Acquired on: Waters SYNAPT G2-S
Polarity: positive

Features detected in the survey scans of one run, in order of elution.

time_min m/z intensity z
0.80 165.055 1.6e3 -
0.80 200.107 1.5e3 -
0.80 126.092 1.2e3 -
0.80 241.086 1.1e3 -
0.80 109.076 8.6e2 -
0.80 128.071 8.4e2 -
0.80 272.131 7.1e2 -
0.80 100.076 7.1e2 -
0.80 146.096 7.0e2 -
0.80 299.199 6.7e2 -
0.80 111.092 6.3e2 -
0.80 289.105 5.9e2 -
0.80 220.109 5.7e2 -
0.80 161.060 5.4e2 -
0.80 222.112 5.0e2 -
0.81 156.066 1.9e3 -
0.81 553.292 1.3e3 -
0.81 186.113 1.2e3 -
0.81 263.138 1.0e3 -
0.81 287.198 8.1e2 -
0.81 221.129 8.1e2 -
0.81 203.119 6.3e2 -
0.81 177.102 4.9e2 -
0.84 169.122 1.2e3 -
0.84 168.102 1.0e3 -
0.84 267.134 1.0e3 -
0.84 286.108 8.9e2 -
0.84 182.118 7.5e2 -
0.84 245.152 7.4e2 -
0.84 150.064 5.7e2 -
0.86 309.144 1.7e3 -
0.86 124.076 1.2e3 -
0.86 135.056 6.5e2 -
0.86 178.131 5.1e2 -
0.86 277.117 4.9e2 -
0.86 170.118 4.9e2 -
0.88 255.133 1.4e3 -
0.88 364.116 5.9e2 -
0.88 223.097 5.3e2 -
0.88 167.126 4.7e2 -
0.88 387.160 4.6e2 -
0.89 212.059 1.2e3 -
0.89 385.163 7.5e2 -
0.89 179.118 5.3e2 -
0.89 236.138 4.9e2 -
0.89 210.185 4.3e2 -
0.91 213.123 2.0e3 -
0.91 185.093 6.7e2 -
0.91 175.086 5.7e2 -
0.91 182.101 5.3e2 -
0.91 191.119 4.4e2 -
0.91 168.083 3.9e2 -
0.93 710.205 5.4e2 -
0.93 686.199 4.4e2 -
0.93 299.095 4.3e2 -
0.93 760.217 3.8e2 -
0.95 231.141 5.8e2 -
0.95 279.159 4.9e2 -
0.96 243.134 6.6e2 -
0.96 832.238 5.3e2 -
0.96 610.183 4.4e2 -
0.98 230.138 1.9e3 -
0.98 200.164 9.6e2 -
0.98 684.200 8.6e2 1
0.98 300.092 4.1e2 -
1.00 243.064 7.9e2 -
1.00 486.501 5.8e2 -
1.00 833.235 4.9e2 -
1.01 212.126 1.7e3 -
1.01 514.533 1.0e3 1
1.01 458.471 8.2e2 -
1.01 187.124 3.9e2 -
1.03 112.087 1.9e3 -
1.03 125.047 1.2e3 -
1.03 170.096 1.2e3 -
1.03 151.123 1.2e3 -
1.03 158.097 8.9e2 -
1.03 159.008 7.5e2 -
1.03 143.031 6.4e2 -
1.03 241.116 6.3e2 -
1.03 209.092 6.0e2 -
1.03 150.102 5.3e2 -
1.03 273.075 5.1e2 -
1.03 111.044 3.9e2 -
1.05 136.087 1.9e3 -
1.05 113.071 1.1e3 -
1.05 142.098 1.0e3 -
1.05 308.124 7.0e2 -
1.05 203.117 6.4e2 -
1.05 164.144 5.5e2 -
1.05 230.120 5.3e2 -
1.05 309.149 5.2e2 -
1.07 267.140 1.9e3 -
1.07 175.048 1.5e3 -
1.07 294.109 1.5e3 1
1.07 413.212 8.9e2 -
1.07 369.114 8.3e2 -
1.07 349.135 7.8e2 -
1.07 324.120 6.8e2 -
1.07 230.081 4.7e2 -
1.07 345.129 4.6e2 -
1.07 288.148 3.9e2 -
1.07 315.227 3.8e2 -
1.08 292.151 1.6e3 -
1.08 327.140 1.3e3 -
1.08 172.040 1.1e3 -
1.08 411.197 1.1e3 -
1.08 280.092 1.1e3 -
1.08 260.126 9.0e2 -
1.08 403.137 8.2e2 -
1.08 268.115 7.8e2 -
1.08 429.186 7.6e2 -
1.08 313.131 7.2e2 -
1.08 260.185 6.9e2 -
1.08 155.118 5.9e2 -
1.08 383.148 4.5e2 -
1.08 286.051 4.0e2 -
1.08 192.113 3.9e2 -
1.11 343.115 8.9e2 -
1.11 265.079 8.4e2 -
1.11 267.132 8.0e2 -
1.11 190.133 6.4e2 -
1.11 190.107 6.0e2 -
1.11 164.082 5.3e2 -
1.11 162.055 4.8e2 -
1.11 407.166 4.4e2 -
1.13 253.123 2.1e3 -
1.13 387.161 1.5e3 1
1.13 197.092 1.2e3 -
1.13 252.085 1.1e3 -
1.13 345.167 9.5e2 -
1.13 146.071 9.5e2 -
1.13 265.121 7.9e2 -
1.13 253.062 7.6e2 -
1.13 317.154 6.5e2 -
1.13 179.081 6.4e2 -
1.13 293.154 6.2e2 -
1.13 276.083 6.2e2 -
1.13 339.104 5.9e2 -
1.13 198.075 5.9e2 -
1.13 283.051 5.8e2 -
1.13 371.148 5.7e2 -
1.13 309.087 5.5e2 -
1.13 330.196 4.8e2 -
1.13 511.038 4.5e2 -
1.15 473.083 2.0e3 1
1.15 457.109 1.9e3 1
1.15 182.080 1.7e3 -
1.15 228.123 1.6e3 -
1.15 317.038 1.3e3 -
1.15 355.172 8.7e2 -
1.15 371.073 7.3e2 -
1.15 290.138 7.0e2 -
1.15 250.107 6.2e2 -
1.15 333.125 5.8e2 -
1.15 230.102 5.4e2 -
1.15 178.098 5.1e2 -
1.15 294.131 5.0e2 -
1.15 423.140 4.9e2 -
1.15 343.152 4.0e2 -
1.16 172.097 1.3e3 -
1.16 325.089 1.1e3 -
1.16 253.159 9.5e2 -
1.16 335.100 8.7e2 -
1.16 126.066 8.6e2 -
1.16 455.203 5.9e2 -
1.16 327.178 5.8e2 -
1.16 220.108 5.2e2 -
1.16 441.189 5.1e2 -
1.16 367.208 4.7e2 -
1.16 262.141 4.6e2 -
1.18 293.136 1.9e3 -
1.18 240.121 1.2e3 -
1.18 268.094 1.2e3 -
1.18 194.154 9.1e2 -
1.18 286.107 6.7e2 -
1.18 365.158 6.1e2 -
1.18 351.213 5.3e2 -
1.18 249.069 5.1e2 -
1.18 150.066 4.8e2 -
1.18 337.139 4.2e2 -
1.18 380.094 3.7e2 -
1.20 237.134 1.2e3 -
1.20 287.146 1.1e3 -
1.20 357.150 1.1e3 -
1.20 351.104 9.3e2 -
1.20 193.071 7.9e2 -
1.20 495.065 6.7e2 -
1.20 222.085 6.7e2 -
1.20 300.084 6.1e2 -
1.20 373.123 6.0e2 -
1.20 290.118 5.9e2 -
1.20 272.112 5.4e2 -
1.20 317.099 4.2e2 -
1.20 176.107 3.9e2 -
1.21 326.136 7.6e2 -
1.21 275.103 6.1e2 -
1.21 457.086 5.3e2 -
1.21 328.118 5.2e2 -
1.21 459.125 4.8e2 -
